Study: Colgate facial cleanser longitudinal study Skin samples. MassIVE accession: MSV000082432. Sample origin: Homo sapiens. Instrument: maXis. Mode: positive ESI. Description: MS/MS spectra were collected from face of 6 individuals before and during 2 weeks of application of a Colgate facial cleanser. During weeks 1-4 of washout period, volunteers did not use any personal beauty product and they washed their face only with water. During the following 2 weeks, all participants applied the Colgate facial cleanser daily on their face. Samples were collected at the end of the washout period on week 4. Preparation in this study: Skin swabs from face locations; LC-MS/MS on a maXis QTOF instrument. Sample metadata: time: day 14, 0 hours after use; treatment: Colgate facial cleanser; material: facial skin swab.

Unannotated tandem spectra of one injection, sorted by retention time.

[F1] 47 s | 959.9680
959.9625/999, 957.9982/308, 433.9796/77, 480.9688/77,
867.9675/64, 472.7702/63, 845.9448/60, 922.0416/47,
886.0151/44, 372.9739/34

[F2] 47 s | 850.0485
808.0005/999, 850.0422/290, 809.0031/257, 675.9760/144,
563.9761/127, 431.9462/84, 299.9253/74, 809.9959/69,
676.9922/68, 451.9467/67

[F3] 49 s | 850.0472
807.9926/999, 850.0451/426, 809.0002/157, 299.9272/99,
564.9648/83, 655.9771/83, 676.9675/76, 675.9855/73,
339.9412/72, 339.9772/69

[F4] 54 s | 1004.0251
943.9958/999, 944.9995/383, 241.1366/85, 80.9510/70,
411.8419/59, 925.1827/54, 858.5828/44, 832.8859/37,
803.0266/29, 291.0775/28

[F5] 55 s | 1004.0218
943.9957/999, 944.9855/248, 331.2115/84, 84.0822/79,
945.4973/52, 598.8964/50, 945.0470/50, 293.1333/45,
458.9429/39, 945.9849/39

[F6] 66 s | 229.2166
229.2181/999, 177.8512/305, 103.0775/208, 200.9716/181,
181.1124/157, 213.1288/136, 113.0972/119, 118.0840/119,
186.9563/98

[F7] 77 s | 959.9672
959.9660/999, 957.9863/316, 545.9643/153, 565.9559/144,
713.9286/144, 483.8586/142, 820.7990/135, 489.9133/130,
778.1438/125, 676.4835/118

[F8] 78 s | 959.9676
959.9606/999, 957.9955/453, 570.9112/148, 341.7169/146,
654.9238/144, 247.9710/108, 613.7572/108, 635.3065/102,
567.9511/100, 713.0574/100

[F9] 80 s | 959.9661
959.9593/999, 313.0735/426, 941.0339/347, 957.9947/305,
825.9745/278, 559.9392/259, 677.9814/245, 424.4770/236,
252.9519/231, 580.9290/222

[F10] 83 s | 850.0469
807.9995/999, 850.0383/188, 675.9824/170, 809.0167/127,
655.9866/83, 543.9534/65, 359.9401/58, 370.9754/49,
299.9406/43, 247.9398/40

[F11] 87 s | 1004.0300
943.9903/999, 945.0019/211, 946.0081/191, 84.0810/69,
84.9108/61, 922.0302/61, 301.1142/59, 536.6868/58,
489.8932/51, 930.6038/49

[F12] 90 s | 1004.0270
943.9930/999, 945.0005/416, 601.9050/105, 87.0559/95,
902.0038/87, 331.8470/77, 250.9190/73, 309.1826/73,
467.1075/62, 700.9103/62

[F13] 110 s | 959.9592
959.9611/999, 957.9926/561, 545.9686/211, 623.1135/188,
740.0063/169, 657.9808/162, 132.9841/140, 386.9562/130,
713.9515/123, 471.2600/120

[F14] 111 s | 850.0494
807.9995/999, 850.0477/297, 809.0080/248, 675.9836/151,
245.9389/50, 451.9477/46, 299.9244/40, 655.9642/39,
472.9405/38, 695.9762/37

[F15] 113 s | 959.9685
959.9620/999, 957.9725/292, 958.0190/285, 902.0289/263,
940.9949/203, 677.9598/197, 941.4964/165, 320.8719/159,
698.0459/152, 561.2047/140

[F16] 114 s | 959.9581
959.9724/999, 234.8858/224, 826.9855/191, 941.4869/181,
418.8862/175, 957.9985/175, 476.3021/166, 658.9842/166,
513.1560/160, 902.0475/151

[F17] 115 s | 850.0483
808.0028/999, 850.0500/426, 809.0057/105, 675.9910/79,
655.9846/58, 810.0016/53, 543.9552/52, 299.9321/47,
635.9796/43, 411.9414/38

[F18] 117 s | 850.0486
808.0037/999, 850.0479/493, 809.0018/250, 319.9402/131,
675.9919/115, 431.9391/85, 271.9368/64, 411.9469/59,
451.9442/55, 535.9955/53

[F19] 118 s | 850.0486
808.0015/999, 850.0527/462, 809.0080/219, 675.9821/151,
543.9590/107, 563.9607/79, 359.9494/70, 319.9355/66,
694.0067/56, 677.9843/51

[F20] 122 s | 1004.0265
943.9959/999, 944.9860/230, 340.2237/84, 84.0806/68,
627.0501/54, 586.9688/53, 760.0572/50, 930.0677/50,
734.9321/48, 636.8007/47

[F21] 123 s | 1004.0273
943.9923/999, 944.9905/225, 678.9302/105, 84.0813/91,
305.2071/80, 311.1902/78, 734.7013/76, 702.3552/64,
577.6890/60, 789.9852/60

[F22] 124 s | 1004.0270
943.9893/999, 944.9951/364, 485.0913/92, 397.9033/81,
503.0289/75, 337.0943/73, 259.0589/68, 746.3397/61,
724.4909/58, 313.1632/51

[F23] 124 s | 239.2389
133.0887/999, 95.0839/953, 237.0723/630, 203.9328/246

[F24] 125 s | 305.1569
305.1596/999, 199.1812/108, 288.2401/100, 194.1945/86,
254.8914/80, 108.0861/60, 87.0427/40, 221.0365/24

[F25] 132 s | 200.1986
200.1994/999, 176.0123/194, 194.9440/186, 181.0872/171,
139.1064/110

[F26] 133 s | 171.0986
171.0991/999, 171.1347/133

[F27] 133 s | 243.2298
243.2277/999, 123.1187/310, 240.0943/186, 85.0996/154,
163.1425/141, 219.9662/126, 227.0934/123, 159.1351/116,
197.1276/116, 197.1141/111

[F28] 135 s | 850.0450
808.0001/999, 850.0504/374, 808.9983/240, 675.9719/102,
320.9214/83, 299.9271/77, 655.9857/73, 543.9656/62,
359.9526/54, 431.9419/47

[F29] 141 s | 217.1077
167.1177/999, 158.9819/587, 171.1362/500, 199.0733/438,
167.0352/429

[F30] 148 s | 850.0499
808.0042/999, 850.0483/622, 809.0068/272, 675.9777/102,
299.9270/77, 543.9619/73, 175.9869/65, 809.9935/57,
563.9677/56, 675.9338/39

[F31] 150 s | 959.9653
959.9634/999, 957.9662/329, 902.0105/239, 940.9529/185,
509.9023/182, 424.4750/176, 480.4859/176, 453.9342/155,
619.9126/149, 221.1134/147

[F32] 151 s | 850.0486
808.0012/999, 809.0085/286, 850.0515/237, 675.9807/194,
543.9593/84, 563.9658/78, 339.9356/72, 319.9365/63,
369.9920/55, 809.9999/49

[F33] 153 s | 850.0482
807.9988/999, 850.0534/413, 809.0090/140, 675.9792/120,
655.9826/51, 212.9018/50, 238.9570/49, 635.9907/48,
676.9617/46, 175.9899/45

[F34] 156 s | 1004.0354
944.0083/999, 945.0009/256, 946.0388/121, 268.1205/108,
945.9807/102, 351.0446/97, 759.1664/93, 468.0850/87,
681.1895/85, 545.2051/84

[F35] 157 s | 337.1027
337.1055/999, 122.9405/93, 329.1930/68, 335.1864/66,
320.9305/57, 321.1801/55, 294.9049/42, 314.2123/41,
181.0452/27, 335.0895/27

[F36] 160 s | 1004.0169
943.9973/999, 82.9501/195, 945.0031/182, 337.8226/142,
326.1740/129, 545.9608/123, 746.3928/114, 457.0086/105,
834.3151/99, 616.0785/90

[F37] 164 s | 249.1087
249.1079/999, 157.0459/171, 241.1091/168, 215.1360/147,
242.9562/129, 161.0566/112

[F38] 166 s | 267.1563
249.1141/999, 267.1525/649, 227.2027/318, 187.0755/268,
193.0893/263, 265.1497/250, 245.9922/245, 189.1537/227,
191.1351/182, 203.0887/150

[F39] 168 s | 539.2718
539.2699/999, 252.8888/251, 246.0616/225, 235.1309/193,
370.9717/193, 452.9392/156, 453.9555/150, 266.1626/147,
248.9154/124, 363.0966/124

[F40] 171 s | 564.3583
564.3523/999, 547.3281/529, 326.2268/199, 312.1950/187,
337.1178/176, 295.1985/174, 329.1346/162, 135.0979/143,
265.1573/134, 545.9799/123

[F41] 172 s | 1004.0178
943.9919/999, 945.0105/384, 369.9441/126, 505.1253/111,
482.0243/100, 566.1365/85, 587.1077/81, 901.9990/80,
563.9702/71, 732.6140/71

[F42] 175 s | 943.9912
943.9933/999, 416.9742/72, 826.9586/55, 211.0922/54,
165.0656/52, 345.8246/49, 789.0621/45, 709.0583/29,
910.1605/27, 405.3332/19

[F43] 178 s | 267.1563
267.1560/999, 227.1094/127, 118.0881/105, 209.1896/90,
153.1248/86, 193.1895/78, 95.0794/73, 121.0979/73,
209.0442/67, 264.0777/67

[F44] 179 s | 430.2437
430.2394/999, 216.1242/738, 149.1149/323, 183.0712/252,
350.1838/252, 300.9923/238, 186.9538/171, 427.5185/166,
278.2216/52

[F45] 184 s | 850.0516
807.9976/999, 850.0463/389, 809.0069/160, 675.9764/72,
563.9547/70, 655.9699/49, 236.9615/46, 471.9581/45,
175.9918/44, 297.1744/40

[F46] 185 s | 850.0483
807.9960/999, 850.0471/404, 808.9905/130, 245.9361/87,
675.9769/82, 655.9673/68, 227.9226/44, 324.9239/39,
544.9559/36, 299.9244/32

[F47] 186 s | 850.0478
808.0028/999, 850.0472/496, 809.0063/226, 655.9895/50,
810.0001/45, 655.9489/42, 252.9122/41, 675.9946/41,
431.9513/38, 319.9334/37

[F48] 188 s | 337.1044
337.1073/999, 331.2215/86, 277.2171/67, 311.1885/58,
246.0785/55, 80.9482/47, 333.1867/40, 285.2725/37,
277.1481/32, 335.2477/31

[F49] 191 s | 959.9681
959.9803/999, 957.9974/726, 259.9296/389, 670.1931/281,
825.9913/264, 683.3371/242, 331.1057/229, 343.0739/225,
922.0830/225, 321.0977/212

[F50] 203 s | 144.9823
144.9802/999, 121.9624/159, 98.9873/154, 85.0602/140,
122.0140/140

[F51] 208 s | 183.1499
183.1515/999, 156.1399/674, 159.9693/615, 141.9612/244,
97.9706/203, 161.9713/172, 165.0896/150

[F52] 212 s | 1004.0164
943.9941/999, 944.9907/279, 547.1071/99, 945.9905/77,
82.9445/70, 943.9261/62, 732.2140/54, 583.1489/48,
929.2352/47, 946.6868/47

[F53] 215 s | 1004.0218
943.9869/999, 816.2320/163, 84.0823/142, 945.0060/142,
517.0634/137, 944.9080/125, 659.1434/118, 235.1304/107,
457.0713/99, 377.1653/97

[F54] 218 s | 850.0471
807.9964/999, 850.0430/623, 809.0008/325, 675.9885/128,
320.9167/57, 167.1010/49, 319.9328/46, 503.0908/45,
523.9575/42, 563.9659/42

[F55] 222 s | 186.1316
163.1142/999, 186.1292/595, 181.1277/150, 163.9479/120,
164.1164/118, 182.1243/107, 179.9852/88, 179.9537/86,
85.0996/28

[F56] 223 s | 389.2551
389.2495/999, 149.0230/335, 327.1523/182, 306.2426/174,
287.0514/166, 337.1110/150, 224.9898/127, 371.0413/127,
372.2154/127, 273.1448/106

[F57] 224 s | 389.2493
389.2513/999, 211.0975/216, 273.0678/205, 149.0206/190,
283.0461/190, 345.1993/163, 167.0289/148

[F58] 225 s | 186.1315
186.1336/999, 163.1133/424, 75.0257/190, 129.0523/175,
145.1120/160, 127.0984/155, 181.9549/141, 113.0243/109,
167.1421/109, 154.0651/104

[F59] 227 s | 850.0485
807.9944/999, 809.0044/249, 850.0571/223, 675.9845/99,
543.9840/94, 696.0177/76, 471.9542/54, 563.9843/54,
287.9995/50, 244.9219/46

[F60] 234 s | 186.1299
163.1124/999, 186.1307/564, 128.9475/112, 181.9722/74,
164.1226/54

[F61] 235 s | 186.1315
186.1314/999, 163.1135/857, 127.0954/223, 180.0232/123,
83.0471/120, 100.0638/116, 165.1184/114, 164.1108/88,
162.0958/85

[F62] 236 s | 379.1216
379.1235/999, 82.9447/203, 332.2256/153, 259.1571/151,
315.2090/142, 377.1038/136, 159.0719/119, 377.3200/110,
297.1711/101, 99.0419/70

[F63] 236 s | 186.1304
186.1270/999, 163.1154/709, 181.1219/218, 145.1037/179,
99.0610/157, 167.0646/144

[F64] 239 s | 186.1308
163.1149/999, 181.1227/313, 145.0997/224, 186.1346/224,
168.1203/165, 93.0362/140, 117.9342/138, 102.0896/119,
90.0410/113, 97.9712/104

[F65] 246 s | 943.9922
943.9851/999, 160.1188/129, 298.0732/113, 181.0555/96,
241.1505/84, 536.8463/84, 528.7579/83, 941.5270/80,
373.0177/74, 373.8397/73

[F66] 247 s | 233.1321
233.1291/999, 191.0807/362, 178.0780/165, 218.1117/122,
92.0574/114, 104.0543/107, 215.1262/107, 179.0984/97,
192.0862/92, 205.0981/78

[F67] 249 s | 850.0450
808.0012/999, 850.0494/546, 809.0049/208, 675.9764/145,
563.9666/81, 299.9263/77, 236.9562/75, 319.9308/64,
217.1274/52, 397.1508/52

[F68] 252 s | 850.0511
808.0025/999, 850.0504/738, 809.0002/314, 563.9673/89,
523.9592/80, 675.9723/80, 411.9523/67, 429.9522/46,
360.9470/44, 678.9791/43

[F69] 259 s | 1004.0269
943.9902/999, 347.8584/158, 776.2712/146, 944.9894/146,
558.8555/144, 983.6346/137, 337.1936/129, 534.8546/129,
399.1280/114, 460.9122/110

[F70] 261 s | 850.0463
808.0021/999, 850.0437/367, 675.9833/155, 583.9717/95,
563.9601/92, 339.9335/79, 809.0418/77, 329.9741/76,
245.9389/71, 809.0020/71

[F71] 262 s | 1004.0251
943.9950/999, 944.9932/182, 246.1138/151, 943.8862/151,
149.0564/145, 167.0682/143, 312.2725/143, 521.9079/143,
463.3086/140, 307.2622/132

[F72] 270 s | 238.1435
238.1410/999, 178.1250/118, 163.0727/113, 97.1008/86,
179.1698/75, 180.1246/75, 178.0472/72

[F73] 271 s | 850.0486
808.0022/999, 850.0564/438, 809.0053/157, 675.9755/137,
810.0142/72, 523.9652/72, 543.9606/61, 319.9262/57,
451.9504/51, 676.9794/48

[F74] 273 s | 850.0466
807.9992/999, 850.0383/465, 675.9734/222, 563.9747/142,
809.0096/133, 359.9588/63, 167.0696/63, 431.9514/63,
810.0143/62, 693.9875/61

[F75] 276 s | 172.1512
142.1243/999, 128.1045/528, 168.1349/344, 114.0896/296,
154.1255/274, 170.1572/175, 115.0891/138, 169.1400/138,
140.1144/113

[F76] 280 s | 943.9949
943.9877/999, 339.1507/216, 495.1366/132, 692.4256/127,
543.3339/122, 631.2900/111, 381.2357/104, 366.2929/89,
939.2457/89, 437.1241/85

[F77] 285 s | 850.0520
808.0006/999, 850.0427/423, 809.0046/208, 675.9887/117,
471.9512/83, 391.9356/63, 563.9734/63, 344.9413/52,
175.9895/50, 233.9628/49

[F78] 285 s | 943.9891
943.9865/999, 285.1260/134, 366.8595/122, 199.1486/101,
452.1194/86, 543.2891/76, 204.9096/74, 680.2903/73,
670.1600/65, 291.1230/52

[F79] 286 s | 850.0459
808.0032/999, 850.0492/381, 808.9968/263, 675.9738/239,
810.0213/64, 451.9528/63, 543.9669/62, 300.9541/60,
563.9683/58, 177.0582/51

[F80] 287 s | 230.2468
230.2476/999, 172.0762/131

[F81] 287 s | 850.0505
807.9998/999, 850.0485/333, 808.9981/188, 675.9711/131,
563.9688/79, 299.9236/60, 655.9816/47, 543.9592/47,
359.9530/39, 523.9585/39

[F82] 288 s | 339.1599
339.1573/999, 208.1132/108, 163.0863/92, 161.1289/86,
337.0967/65, 233.1864/63, 245.2185/46

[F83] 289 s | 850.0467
808.0002/999, 850.0471/274, 809.0016/171, 675.9859/101,
543.9647/83, 563.9696/77, 299.9269/47, 431.9449/41,
451.9527/38, 227.9272/37

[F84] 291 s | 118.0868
118.0863/999, 100.0418/140

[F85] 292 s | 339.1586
339.1593/999, 337.1042/178, 334.8477/122, 333.0555/103,
329.1946/99, 337.3195/99, 297.1053/95, 236.1334/88,
298.1240/78, 323.2517/67

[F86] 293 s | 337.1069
335.1938/999, 277.1745/812, 151.0923/549, 321.2401/527,
335.3002/505, 315.1410/461, 297.1101/318, 185.0069/296

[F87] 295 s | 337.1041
337.0995/999, 335.2257/331, 171.1347/210, 138.9193/146,
313.2025/137, 297.1224/117, 331.1967/112, 331.2331/108,
267.1586/106, 278.2216/100

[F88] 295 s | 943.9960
943.9931/999, 721.2763/161, 201.0569/155, 323.9418/138,
262.1631/119, 495.0621/106, 324.8959/102, 236.8536/98,
571.2409/93, 529.2234/91

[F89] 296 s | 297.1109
297.1109/999, 257.2466/240, 255.2358/122, 95.0850/110,
261.1846/104, 151.1090/91, 231.0038/88, 111.1098/86,
237.2221/80, 195.2112/71

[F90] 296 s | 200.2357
200.2357/999, 183.1546/151

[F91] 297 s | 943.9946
943.9897/999, 883.4279/182, 395.2108/108, 328.2135/101,
874.0562/88, 219.1107/86, 845.3524/83, 313.0717/77,
897.2915/26, 755.7764/24

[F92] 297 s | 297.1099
297.1105/999, 239.2374/138, 257.2464/133, 139.1521/65,
142.9362/46, 279.2284/37, 237.2292/33, 238.1169/32,
275.2607/32, 238.2245/27

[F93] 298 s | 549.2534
297.1078/999, 298.1088/115, 299.1042/104, 299.1294/86,
499.0564/78, 166.9395/73, 142.9347/66, 133.0883/61,
362.1782/58, 445.2567/47

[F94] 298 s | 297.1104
297.1104/999, 142.9382/118, 255.2289/91, 257.2458/81,
95.0912/61, 143.0702/60, 194.1209/41, 239.2374/37,
273.2354/36, 209.1115/34

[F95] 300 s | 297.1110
297.1098/999, 257.2489/169, 237.2175/83, 151.1494/81,
239.2389/77, 219.2116/74, 255.2332/70, 256.2642/68,
256.2249/64, 123.1135/58

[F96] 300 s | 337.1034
297.1131/999, 319.2837/222

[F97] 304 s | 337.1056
117.0682/999, 331.2045/851, 335.1498/777, 331.2262/629,
256.1757/500, 320.0388/463

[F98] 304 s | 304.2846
304.2878/999, 268.2577/259, 257.2689/161, 286.2605/137,
256.2492/126, 256.9569/119, 269.2606/112, 238.2494/107,
239.0297/95

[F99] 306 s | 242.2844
242.2882/999, 223.2017/279, 171.1384/246, 181.0041/225,
173.1562/217, 223.1628/205, 173.0789/172, 139.1083/151,
225.0116/151, 227.9854/98

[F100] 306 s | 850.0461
808.0048/999, 850.0536/134, 809.0088/111, 675.9841/101,
227.9300/55, 337.9405/51, 431.9504/50, 810.0057/49,
451.9541/45, 563.9756/42

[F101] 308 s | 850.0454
807.9990/999, 850.0547/286, 809.0084/207, 675.9776/206,
809.9973/107, 451.9579/70, 543.9641/67, 319.9362/60,
363.3637/56, 563.9671/56

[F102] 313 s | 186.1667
128.1048/999, 142.1233/709, 127.0967/368, 186.1628/279,
184.1715/268, 156.1379/251, 182.1369/218, 182.1528/206,
154.1238/187, 181.9424/154

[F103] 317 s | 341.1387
341.1369/999, 240.2342/230, 299.1729/103, 305.2197/100,
339.2736/77, 109.0955/76, 323.2794/68, 99.1163/35

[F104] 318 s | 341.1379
341.1373/999, 130.0528/122, 240.2294/122, 339.2703/99,
305.2487/86, 301.1678/79, 221.1230/77, 299.1656/77,
322.2251/69, 261.2370/66

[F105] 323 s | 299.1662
257.2361/999, 268.2599/971, 281.2374/929, 277.0470/858,
182.8688/831, 183.1822/831, 233.2213/732, 256.2295/704,
121.0964/675, 279.2261/633

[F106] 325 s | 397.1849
351.1552/999, 333.1327/559, 294.2766/396, 352.1496/379,
374.1712/215, 273.1776/201, 353.1592/195, 287.1814/178,
315.1707/163, 87.0438/154

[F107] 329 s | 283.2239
283.2274/999, 143.1118/234, 206.1254/193, 195.1721/176,
243.2338/121, 264.2366/86, 78.9509/69

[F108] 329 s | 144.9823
121.9658/999, 144.9813/759, 103.9528/132, 85.0583/91,
122.9687/67

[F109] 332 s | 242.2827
95.0848/999, 225.1821/913, 216.1497/654, 223.2114/603

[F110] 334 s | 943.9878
943.9836/999, 665.3416/237, 293.1887/173, 321.1486/130,
629.2491/113, 639.4054/103, 643.3380/96, 871.2831/79,
885.4527/75, 939.4384/64

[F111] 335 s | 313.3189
268.2592/999, 92.0587/454, 197.1545/436, 171.1209/369,
123.0401/333, 285.3083/309, 297.1865/236, 268.9933/103

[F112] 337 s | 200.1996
200.1996/999, 163.0849/45

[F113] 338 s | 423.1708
320.2947/999, 407.2065/474, 327.2457/289, 321.2933/197,
343.2258/173, 318.2055/160, 361.2191/149, 179.0704/136,
420.3768/100, 328.2479/96

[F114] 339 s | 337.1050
281.3133/999, 335.2075/953, 257.1712/439, 335.3029/348

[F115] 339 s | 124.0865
124.0864/999, 124.0424/301, 124.2801/153

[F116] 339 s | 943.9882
943.9959/999, 429.1921/268, 361.2344/188, 201.0710/110,
559.1525/106, 407.2051/91, 534.2169/91, 528.2744/87,
162.0486/82, 763.3663/82

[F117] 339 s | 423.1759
320.3013/999, 327.2484/555, 321.2982/212, 407.2034/178,
360.2146/132, 357.0935/129, 351.1356/118, 367.1982/116,
211.1389/112, 343.2053/109

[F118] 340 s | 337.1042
337.1005/999, 270.0779/132, 335.2054/122, 296.0616/119,
245.1964/114, 133.0832/92
